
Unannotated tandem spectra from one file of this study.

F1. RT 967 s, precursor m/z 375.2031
|m/z|Int.|
|---|---|
|375.203|100|

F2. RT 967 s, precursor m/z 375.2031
|m/z|Int.|
|---|---|
|136.118|100|
|231.093|87|
|313.188|80|
|138.127|67|
|169.068|62|
|333.182|47|
|131.042|42|
|319.110|41|
|259.104|38|
|320.846|25|
|319.163|24|
|158.055|24|
|268.236|15|

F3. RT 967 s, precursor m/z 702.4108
|m/z|Int.|
|---|---|
|702.411|100|

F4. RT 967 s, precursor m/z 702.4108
|m/z|Int.|
|---|---|
|124.112|100|
|353.220|40|
|354.218|21|
|578.292|17|
|239.154|16|
|125.113|16|
|211.122|15|
|506.283|15|
|349.157|12|
|225.127|11|
|473.271|10|
|293.201|8|
|110.097|7|
|383.156|7|
|579.292|7|
|451.174|6|
|297.181|6|
|240.146|6|
|413.251|6|
|565.287|6|
|578.349|5|
|237.081|5|
|675.391|5|
|602.286|5|
|637.356|4|
|108.079|4|
|529.287|4|
|509.259|4|

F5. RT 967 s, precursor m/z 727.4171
|m/z|Int.|
|---|---|
|727.417|100|

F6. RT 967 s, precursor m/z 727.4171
|m/z|Int.|
|---|---|
|375.209|100|
|196.132|21|
|459.280|21|
|354.220|16|
|506.713|14|
|532.306|14|
|203.135|12|
|239.143|9|
|376.214|8|
|332.850|8|
|245.080|7|

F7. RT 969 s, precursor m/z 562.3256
|m/z|Int.|
|---|---|
|562.324|100|

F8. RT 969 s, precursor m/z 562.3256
|m/z|Int.|
|---|---|
|353.221|100|
|211.121|62|
|354.221|44|
|216.097|15|
|239.154|15|
|212.119|10|
|181.081|9|
|170.095|9|
|355.255|9|
|228.159|8|
|223.076|7|
|515.157|6|
|240.152|5|
|161.053|5|
|144.080|5|
|220.107|4|
|353.833|4|
|515.308|4|
|293.151|4|

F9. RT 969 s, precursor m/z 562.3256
|m/z|Int.|
|---|---|
|353.219|100|
|211.120|54|
|239.149|33|
|216.101|14|
|354.217|12|
|265.164|11|
|355.223|9|
|283.156|8|
|279.145|7|
|175.092|5|
|533.284|5|
|174.094|5|
|144.075|5|
|273.137|5|
|326.170|4|

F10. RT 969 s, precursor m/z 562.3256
|m/z|Int.|
|---|---|
|353.224|100|
|354.220|37|
|355.228|21|
|326.077|19|
|121.096|15|
|138.133|14|
|239.149|14|
|237.135|14|
|265.166|13|
|239.107|12|
|170.092|11|
|534.096|10|
|484.261|10|
|238.147|8|
|184.069|7|
|241.130|7|
|240.153|7|
|211.097|7|
|208.116|7|
|234.914|7|
|338.041|6|
|421.200|6|
|211.135|6|
|251.158|5|
|223.117|5|
|418.159|4|
|188.794|4|
|162.180|4|

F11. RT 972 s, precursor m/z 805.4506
|m/z|Int.|
|---|---|
|805.451|100|

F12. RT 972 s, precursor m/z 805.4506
|m/z|Int.|
|---|---|
|353.219|100|
|354.224|27|
|211.121|10|
|239.152|9|
|130.059|6|
|212.124|5|
|355.211|4|

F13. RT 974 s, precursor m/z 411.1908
|m/z|Int.|
|---|---|
|411.191|100|

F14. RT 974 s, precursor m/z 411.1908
|m/z|Int.|
|---|---|
|395.195|100|
|124.110|72|
|381.179|65|
|109.088|64|
|363.168|41|
|106.066|40|
|396.196|37|
|309.161|27|
|241.075|22|
|382.180|19|
|364.177|17|
|368.169|17|
|108.077|17|
|252.095|16|
|295.144|16|
|169.099|13|
|202.086|13|
|337.190|13|
|130.063|12|
|247.096|9|
|310.163|9|
|220.110|9|
|307.140|9|
|281.122|9|
|301.126|9|
|282.134|8|
|365.185|8|
|339.157|7|

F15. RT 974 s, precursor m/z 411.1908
|m/z|Int.|
|---|---|
|108.084|100|
|107.075|92|
|167.074|82|
|323.175|80|
|168.078|80|
|274.122|74|
|192.090|71|
|249.067|62|
|176.069|58|
|285.101|55|
|353.120|53|
|220.061|51|
|144.079|51|
|169.092|50|
|156.080|47|
|261.131|47|
|291.127|45|
|186.093|44|
|157.088|42|
|319.145|42|
|172.068|41|
|106.064|39|
|379.151|37|
|279.138|36|
|178.080|36|
|143.062|33|
|258.108|32|
|214.086|31|

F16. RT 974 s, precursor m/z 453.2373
|m/z|Int.|
|---|---|
|453.237|100|

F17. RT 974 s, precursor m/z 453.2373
|m/z|Int.|
|---|---|
|363.165|100|
|309.150|26|
|395.197|20|
|364.171|20|
|277.128|18|
|275.108|12|
|149.077|12|
|422.705|11|
|425.200|10|
|122.093|9|
|234.102|7|
|262.084|7|
|290.121|6|
|188.103|6|
|339.200|6|
|308.149|5|
|317.146|5|
|270.135|5|
|396.200|5|
|279.167|4|
|217.074|4|

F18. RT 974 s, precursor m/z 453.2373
|m/z|Int.|
|---|---|
|363.174|100|
|107.070|40|
|122.094|30|
|204.086|26|
|335.173|25|
|309.160|24|
|275.154|21|
|395.182|21|
|364.190|18|
|332.145|17|
|224.124|16|
|124.113|14|
|182.099|14|
|132.079|13|
|293.128|13|
|390.209|12|
|109.087|12|
|281.192|12|
|180.105|12|
|124.080|11|
|444.242|11|
|110.095|11|
|245.085|11|
|228.894|11|
|281.130|10|
|231.099|10|
|306.324|9|
|116.051|9|

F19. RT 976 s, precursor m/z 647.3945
|m/z|Int.|
|---|---|
|647.394|100|
|645.391|3|

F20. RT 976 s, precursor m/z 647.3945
|m/z|Int.|
|---|---|
|295.178|100|
|296.179|28|
|172.070|7|
|277.159|6|
|249.135|4|

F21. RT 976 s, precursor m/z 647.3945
|m/z|Int.|
|---|---|
|237.136|100|
|295.178|98|
|647.393|86|
|253.171|49|
|480.753|40|
|464.280|31|
|154.066|28|
|252.144|27|
|224.128|26|
|250.149|23|
|326.178|22|
|241.104|21|
|546.259|21|
|108.079|20|
|450.435|20|
|129.070|19|
|225.141|19|
|395.218|19|
|419.227|18|
|122.099|16|
|133.103|16|
|342.145|16|
|235.135|15|
|212.161|14|
|248.125|14|
|327.150|14|
|542.321|14|
|589.347|13|

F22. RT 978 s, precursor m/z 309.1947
|m/z|Int.|
|---|---|
|309.195|100|

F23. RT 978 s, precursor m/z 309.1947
|m/z|Int.|
|---|---|
|236.146|100|
|279.179|75|
|207.102|41|
|280.178|32|
|159.101|27|
|309.192|27|
|209.113|26|
|238.139|24|
|195.099|22|
|181.086|22|
|223.131|21|
|250.158|20|
|144.080|20|
|237.145|19|
|196.117|19|
|251.158|19|
|163.087|17|
|158.095|17|
|241.169|17|
|225.127|16|
|224.120|15|
|229.142|15|
|140.097|14|
|208.108|14|
|230.106|13|
|172.106|12|
|173.110|12|
|124.117|11|

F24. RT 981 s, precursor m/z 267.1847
|m/z|Int.|
|---|---|
|267.184|100|

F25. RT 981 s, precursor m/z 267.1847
|m/z|Int.|
|---|---|
|158.096|100|
|124.113|48|
|224.141|45|
|195.104|40|
|168.078|34|
|132.081|33|
|238.153|32|
|131.084|29|
|267.183|25|
|194.099|24|
|182.099|21|
|110.095|20|
|234.117|17|
|108.076|17|
|144.081|16|
|193.086|15|
|213.147|14|
|209.117|13|
|143.071|12|
|119.080|12|
|227.945|10|
|210.110|9|
|222.121|7|
|159.107|6|
|169.097|6|
|251.093|6|
|106.073|6|
|192.073|6|

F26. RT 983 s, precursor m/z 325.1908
|m/z|Int.|
|---|---|
|325.191|100|

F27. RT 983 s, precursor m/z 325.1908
|m/z|Int.|
|---|---|
|293.164|100|
|158.095|57|
|307.181|54|
|294.165|32|
|325.188|30|
|144.080|26|
|263.150|24|
|222.120|22|
|308.180|19|
|194.093|19|
|208.110|15|
|145.086|14|
|226.120|14|
|196.111|13|
|183.097|12|
|234.126|11|
|224.143|11|
|248.143|11|
|236.137|10|
|170.095|10|
|223.133|10|
|143.076|10|
|210.123|9|
|193.081|8|
|207.103|8|
|146.090|8|
|130.057|8|
|182.099|7|

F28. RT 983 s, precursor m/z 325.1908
|m/z|Int.|
|---|---|
|293.160|100|
|211.125|23|
|294.163|22|
|222.122|22|
|207.100|21|
|147.884|19|
|111.082|15|
|202.078|15|
|221.119|14|
|256.111|14|
|226.119|13|
|265.153|13|
|214.068|12|
|208.109|12|
|232.104|11|
|295.172|10|
|236.126|10|
|262.103|10|
|150.086|9|
|132.041|8|
|237.136|8|
|224.131|7|
|170.092|7|
|240.149|6|
|167.072|6|
|233.124|5|
|182.102|5|
|143.066|5|

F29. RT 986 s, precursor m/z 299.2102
|m/z|Int.|
|---|---|
|299.210|100|

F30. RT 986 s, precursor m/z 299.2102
|m/z|Int.|
|---|---|
|144.079|100|
|130.067|34|
|158.093|29|
|124.113|23|
|145.087|16|
|299.210|13|
|228.100|11|
|156.138|10|
|154.122|10|
|246.113|9|
|121.101|8|
|138.125|8|
|169.063|8|
|115.052|8|
|156.077|7|
|238.157|6|
|239.161|6|
|293.204|6|
|169.088|5|
|250.171|5|
|258.077|5|
|153.066|5|
|194.093|5|
|134.093|4|
|125.120|4|
|184.098|4|

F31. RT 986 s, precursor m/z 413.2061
|m/z|Int.|
|---|---|
|413.206|100|

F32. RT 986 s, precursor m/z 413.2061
|m/z|Int.|
|---|---|
|395.195|100|
|363.168|74|
|124.111|73|
|381.180|60|
|109.088|53|
|396.203|37|
|337.189|36|
|413.204|29|
|309.160|27|
|295.142|25|
|364.172|24|
|382.185|18|
|368.169|14|
|282.134|12|
|397.201|12|
|310.162|9|
|296.144|9|
|108.081|7|
|281.125|7|
|125.114|7|
|265.109|7|
|134.094|6|
|136.110|6|
|226.076|6|
|336.174|6|
|110.092|6|
|338.191|6|
|239.095|6|

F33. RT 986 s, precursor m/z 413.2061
|m/z|Int.|
|---|---|
|124.111|100|
|395.194|77|
|363.165|47|
|413.200|42|
|282.124|36|
|109.088|29|
|381.182|28|
|305.124|24|
|124.073|19|
|184.897|17|
|382.172|17|
|294.138|17|
|368.168|16|
|309.146|16|
|159.080|14|
|364.172|14|
|364.216|13|
|337.186|13|
|255.115|13|
|383.158|13|
|222.132|12|
|197.068|11|
|250.135|10|
|277.130|10|
|120.082|9|
|289.137|9|
|260.116|8|
|367.171|8|

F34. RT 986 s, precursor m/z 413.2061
|m/z|Int.|
|---|---|
|109.089|100|
|395.190|78|
|125.112|77|
|124.111|76|
|309.161|74|
|381.180|70|
|363.163|58|
|364.162|54|
|336.144|49|
|396.193|49|
|368.166|46|
|234.127|46|
|234.093|46|
|310.168|44|
|413.207|41|
|335.159|36|
|337.181|35|
|336.178|33|
|296.134|31|
|239.086|31|
|305.156|30|
|266.111|28|
|281.119|26|
|323.178|25|
|397.208|24|
|265.102|23|
|294.133|23|
|292.127|22|

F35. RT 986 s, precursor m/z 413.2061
|m/z|Int.|
|---|---|
|363.171|100|
|124.111|83|
|109.087|81|
|413.202|74|
|227.093|62|
|295.141|53|
|364.178|44|
|180.105|36|
|220.100|33|
|400.168|29|
|145.085|28|
|305.162|27|
|223.118|26|
|242.054|24|
|394.184|24|
|221.105|22|
|382.183|22|
|266.123|21|
|229.092|21|
|324.181|18|
|268.156|18|
|110.104|17|
|370.113|17|
|395.188|16|
|410.273|16|
|306.154|16|
|272.139|15|
|396.224|15|

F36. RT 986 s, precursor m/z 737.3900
|m/z|Int.|
|---|---|
|737.391|100|

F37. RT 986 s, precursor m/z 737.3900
|m/z|Int.|
|---|---|
|353.219|100|
|413.205|77|
|395.193|62|
|363.163|38|
|414.206|36|
|124.111|34|
|396.209|30|
|381.176|22|
|109.089|19|
|364.169|19|
|589.347|16|
|337.182|16|
|415.205|15|
|282.133|13|
|354.225|13|
|368.161|13|
|471.189|13|
|266.107|12|
|154.063|10|
|382.181|10|
|237.136|10|
|305.154|10|
|531.145|9|
|239.150|9|
|173.081|9|
|392.201|9|
|108.074|9|
|151.133|8|

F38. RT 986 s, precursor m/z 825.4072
|m/z|Int.|
|---|---|
|825.408|100|

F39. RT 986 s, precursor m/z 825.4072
|m/z|Int.|
|---|---|
|413.202|100|
|395.198|67|
|381.175|53|
|414.207|45|
|396.201|40|
|309.159|29|
|397.201|21|
|364.171|20|
|124.113|19|
|337.190|14|
|363.174|14|
|382.188|12|
|310.159|10|
|338.188|9|
|415.210|9|
|353.201|9|
|242.113|8|
|617.368|6|
|368.173|5|
|335.165|5|
|367.390|5|
|397.767|4|
|313.114|4|

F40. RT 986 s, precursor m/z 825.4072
|m/z|Int.|
|---|---|
|413.202|100|
|395.199|59|
|381.180|45|
|396.203|40|
|368.167|18|
|414.207|18|
|382.182|17|
|364.169|15|
|124.110|11|
|353.158|11|
|337.186|9|
|336.150|8|
|207.099|7|
|309.154|7|
|397.206|7|
|415.189|6|
|363.168|6|
|108.079|6|
|273.096|5|
|226.074|5|
|227.071|5|
|382.887|4|
|387.864|4|
|398.204|4|
|369.159|4|

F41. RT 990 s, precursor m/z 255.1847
|m/z|Int.|
|---|---|
|255.185|100|

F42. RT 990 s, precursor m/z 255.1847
|m/z|Int.|
|---|---|
|209.121|100|
|238.157|86|
|197.118|71|
|182.087|57|
|110.951|39|
|208.108|38|
|144.080|32|
|226.153|31|
|210.128|31|
|239.161|27|
|106.066|20|
|130.065|19|
|145.082|18|
|110.097|14|
|195.091|13|
|181.088|12|
|255.185|11|
|162.091|11|
|172.116|10|
|167.076|9|
|194.101|7|
|238.083|6|
|209.253|5|
|131.953|5|
|225.908|5|
|106.092|5|
|210.002|5|

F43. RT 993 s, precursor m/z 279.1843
|m/z|Int.|
|---|---|
|279.185|100|

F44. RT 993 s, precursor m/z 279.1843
|m/z|Int.|
|---|---|
|236.139|100|
|222.124|81|
|206.092|49|
|209.122|46|
|210.121|45|
|144.076|36|
|223.126|36|
|245.160|33|
|279.187|33|
|224.137|32|
|207.105|31|
|238.149|31|
|167.069|27|
|132.088|26|
|130.062|26|
|218.094|25|
|195.099|24|
|108.084|22|
|251.150|20|
|250.151|19|
|208.100|18|
|221.117|17|
|264.116|15|
|131.084|14|
|248.100|13|
|172.108|12|
|197.114|12|
|237.145|11|

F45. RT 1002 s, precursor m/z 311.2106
|m/z|Int.|
|---|---|
|311.210|100|

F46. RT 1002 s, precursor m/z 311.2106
|m/z|Int.|
|---|---|
|236.142|100|
|279.183|92|
|222.126|61|
|250.155|42|
|280.189|38|
|311.209|26|
|206.094|25|
|208.107|25|
|251.157|21|
|158.095|16|
|210.122|16|
|237.142|13|
|209.118|10|
|221.117|10|
|220.108|10|
|207.102|9|
|223.129|8|
|224.138|7|
|234.129|7|
|194.091|6|
|195.105|5|
|262.161|5|
|130.062|5|
|252.167|5|
|181.089|4|
|197.096|4|
|249.143|4|
|282.183|4|

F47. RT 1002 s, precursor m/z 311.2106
|m/z|Int.|
|---|---|
|236.142|100|
|279.184|66|
|250.155|64|
|222.126|55|
|158.097|47|
|210.126|44|
|280.184|41|
|311.213|40|
|251.160|34|
|208.105|28|
|223.126|28|
|194.090|18|
|144.077|18|
|283.183|17|
|207.106|16|
|211.132|16|
|136.110|15|
|206.104|15|
|221.113|13|
|145.081|13|
|224.126|12|
|170.089|12|
|234.128|11|
|182.094|10|
|156.078|10|
|255.159|9|
|129.077|9|
|155.076|8|

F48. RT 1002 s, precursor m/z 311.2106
|m/z|Int.|
|---|---|
|236.143|100|
|279.185|99|
|208.108|78|
|222.123|72|
|280.186|37|
|250.164|37|
|234.125|33|
|223.132|31|
|311.207|30|
|207.100|26|
|201.056|23|
|251.160|23|
|210.124|21|
|185.058|21|
|221.117|17|
|152.145|17|
|294.148|16|
|209.116|15|
|253.164|14|
|169.077|13|
|233.119|12|
|144.076|12|
|235.129|11|
|224.137|10|
|194.090|8|
|251.077|8|
|208.058|7|
|231.118|7|

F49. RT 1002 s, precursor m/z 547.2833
|m/z|Int.|
|---|---|
|547.282|100|

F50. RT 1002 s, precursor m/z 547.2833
|m/z|Int.|
|---|---|
|381.193|100|
|137.058|50|
|547.284|42|
|461.176|37|
|492.226|37|
|354.222|34|
|148.050|29|
|239.151|28|
|473.248|24|
|297.132|23|
|493.214|22|
|463.164|21|
|147.045|20|
|448.164|19|
|299.151|18|
|238.147|18|
|351.147|17|
|237.138|16|
|382.198|16|
|491.214|16|
|223.124|16|
|353.233|15|
|280.093|14|
|339.195|13|
|349.141|13|
|267.089|12|
|352.153|12|
|490.238|11|

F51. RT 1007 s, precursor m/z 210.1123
|m/z|Int.|
|---|---|
|210.112|100|
